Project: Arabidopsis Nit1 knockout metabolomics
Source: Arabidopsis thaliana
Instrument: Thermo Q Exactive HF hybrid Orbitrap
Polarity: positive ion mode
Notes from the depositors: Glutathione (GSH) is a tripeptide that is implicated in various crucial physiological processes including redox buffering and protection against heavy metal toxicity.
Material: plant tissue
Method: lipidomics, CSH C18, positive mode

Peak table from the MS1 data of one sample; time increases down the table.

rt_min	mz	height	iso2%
9.15	744.6669	1.9e6	-
9.15	741.6166	1.7e6	-
9.15	421.3832	1.7e6	-
9.15	806.6660	1.7e6	-
9.15	847.6479	1.6e6	-
9.15	205.1953	1.5e6	-
9.15	245.2267	1.2e6	-
9.15	613.5713	9.6e5	-
9.15	339.3051	8.3e5	-
9.15	137.1326	7.7e5	-
9.15	489.4460	7.2e5	-
9.15	812.2855	6.5e5	-
9.15	393.3521	6.3e5	-
9.15	758.5552	6.2e5	-
9.15	529.4775	6.1e5	-
9.15	197.4188	5.3e5	-
9.15	545.5088	2.9e6	9
9.15	409.3834	2.4e6	-
9.15	131.1625	2.0e6	-
9.15	149.1327	2.0e6	-
9.15	395.3675	1.9e6	-
9.15	449.4146	1.8e6	-
9.15	259.2422	1.6e6	-
9.15	203.1796	1.4e6	-
9.15	273.2579	1.3e6	-
9.15	667.6185	1.3e6	-
9.15	599.5557	1.2e6	-
9.15	163.1482	1.1e6	-
9.15	1015.7792	1.1e6	-
9.15	231.2109	1.0e6	-
9.15	1010.8252	9.4e5	-
9.15	257.2267	8.5e5	-
9.15	543.4931	7.8e5	-
9.15	196.1742	7.3e5	-
9.15	475.4304	7.3e5	-
9.15	355.3364	6.9e5	-
9.15	407.3675	6.7e5	-
9.15	666.6187	6.6e5	-
9.15	517.4775	6.2e5	-
9.15	325.2896	6.0e5	-
9.15	532.4969	5.9e5	-
9.15	219.2110	5.5e5	-
9.15	367.3364	5.5e5	-
9.16	439.3939	9.9e5	-
9.16	161.1326	5.4e5	-
9.17	995.3325	2.2e6	52
9.17	994.3308	2.1e6	-
9.17	268.3002	8.5e5	-
9.17	790.8084	6.4e5	-
9.18	864.6327	1.7e6	22
9.18	550.5927	1.4e6	-
9.19	141.0006	4.4e6	-
9.20	214.0803	1.4e6	-
9.23	324.2172	8.9e5	-
9.24	654.6192	1.9e6	12
9.24	413.2665	1.8e6	-
9.24	216.9230	5.8e5	-
9.24	787.6738	5.4e5	-
9.24	125.5910	3.6e6	-
9.24	125.4801	3.5e6	-
9.24	125.3689	3.1e6	-
9.24	782.7183	3.0e6	-
9.24	125.8100	3.0e6	-
9.24	125.7021	2.2e6	-
9.24	1157.3279	2.2e6	39
9.24	1181.3273	1.9e6	-
9.24	1155.3279	1.8e6	-
9.24	1129.4345	1.6e6	55
9.24	1128.4305	1.3e6	-
9.24	282.8335	1.0e6	-
9.24	283.0730	1.0e6	-
9.24	126.0320	5.8e5	-
9.24	283.0829	5.3e5	-
9.27	1129.4638	1.9e6	63
9.27	282.3339	1.4e6	-
9.27	1113.2919	1.0e6	-
9.27	1198.3948	6.9e5	-
9.27	1038.8860	5.5e5	-
9.27	125.6991	5.3e6	-
9.27	282.5736	2.6e6	-
9.27	282.3240	2.4e6	-
9.27	282.0739	2.2e6	-
9.27	1156.3307	2.0e6	-
9.27	1179.3277	1.8e6	-
9.27	282.8234	1.6e6	-
9.27	282.5835	1.5e6	-
9.27	1129.1704	1.3e6	-
9.27	282.0839	1.3e6	-
9.27	1114.2917	1.2e6	65
9.27	829.5657	9.2e5	31
9.27	667.5460	7.0e5	-
9.27	1129.5055	6.2e5	-
9.27	765.6927	5.1e5	-
9.28	191.6591	4.7e6	-
9.28	191.6647	3.2e6	-
9.28	191.9098	2.9e6	-
9.28	787.5807	2.2e6	27
9.28	151.0755	1.8e6	-
9.28	191.9154	1.8e6	-
9.28	1183.3258	1.1e6	-
